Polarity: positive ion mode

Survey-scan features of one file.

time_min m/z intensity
5.18 368.280 3.3e3
5.18 329.007 2.5e3
5.19 419.241 1.8e3
5.19 564.373 2.6e3
5.19 476.323 2.5e3
5.20 520.350 2.9e3
5.20 476.316 2.1e3
5.20 256.299 6.3e3
5.20 167.549 3.3e3
5.21 288.287 2.9e3
5.21 217.107 2.7e3
5.21 608.396 2.5e3
5.21 652.423 2.0e3
5.22 231.907 6.2e3
5.22 247.891 2.5e3
5.22 289.926 2.2e3
5.22 813.683 2.0e3
5.22 240.968 1.9e3
5.23 90.527 5.1e3
5.23 219.896 4.0e3
5.23 185.117 4.2e3
5.23 228.267 4.0e3
5.24 272.933 1.0e4
5.24 282.907 5.0e3
5.24 759.570 2.3e3
5.25 217.104 2.5e3
5.26 112.978 1.3e4
5.27 247.894 2.3e3
5.28 238.216 5.2e3
5.28 272.936 9.1e3
5.28 229.942 2.2e3
5.28 216.089 1.9e3
5.29 240.965 2.2e3
5.29 260.238 1.9e3
5.29 223.987 1.9e3
5.32 174.126 2.9e3
5.33 266.929 2.0e3
5.33 280.263 4.1e3
5.33 154.004 2.9e3
5.33 759.572 2.1e3
5.33 274.273 2.0e3
5.33 311.152 1.9e3
5.34 209.190 3.8e3
5.34 247.891 2.3e3
5.34 409.303 2.2e3
5.34 213.136 2.1e3
5.34 168.023 3.6e3
5.35 168.027 4.0e3
5.35 219.899 3.8e3
5.35 324.233 2.6e3
5.35 245.917 2.5e3
5.36 299.892 2.3e3
5.37 229.139 2.7e3
5.37 249.918 2.5e3
5.37 370.351 2.0e3
5.38 257.975 4.5e3
5.39 272.936 9.1e3
5.39 257.979 4.8e3
5.39 245.914 2.4e3
5.39 229.942 1.9e3
5.39 229.142 2.7e3
5.40 256.954 4.1e3
5.40 247.891 2.4e3
5.40 453.170 6.3e3
5.41 282.907 4.7e3
5.41 415.211 6.4e3
5.42 215.092 4.9e3
5.42 514.316 3.7e3
5.42 147.035 2.7e3
5.42 236.999 3.2e3
5.42 288.920 1.9e3
5.43 217.107 2.5e3
5.43 295.225 2.2e3
5.43 299.899 2.1e3
5.43 266.929 1.9e3
5.44 362.173 5.1e3
5.44 204.886 1.9e3
5.44 240.965 2.1e3
5.45 459.465 3.7e3
5.45 325.139 2.5e3
5.45 307.129 2.2e3
5.45 238.109 6.1e3
5.45 229.142 2.7e3
5.46 159.076 2.2e3
5.46 216.083 1.9e3
5.47 759.571 2.5e3
5.47 288.200 2.4e3
5.48 337.233 4.2e3
5.48 761.588 4.0e3
5.49 226.148 3.1e3
5.49 395.326 5.5e3
5.49 435.316 2.6e3
5.50 293.209 9.2e3
5.50 298.040 2.0e3
5.50 577.520 1.9e3
5.50 787.602 1.9e3
5.51 457.230 1.0e4
5.51 229.139 2.7e3
5.51 133.063 2.1e3
5.51 473.202 1.9e3
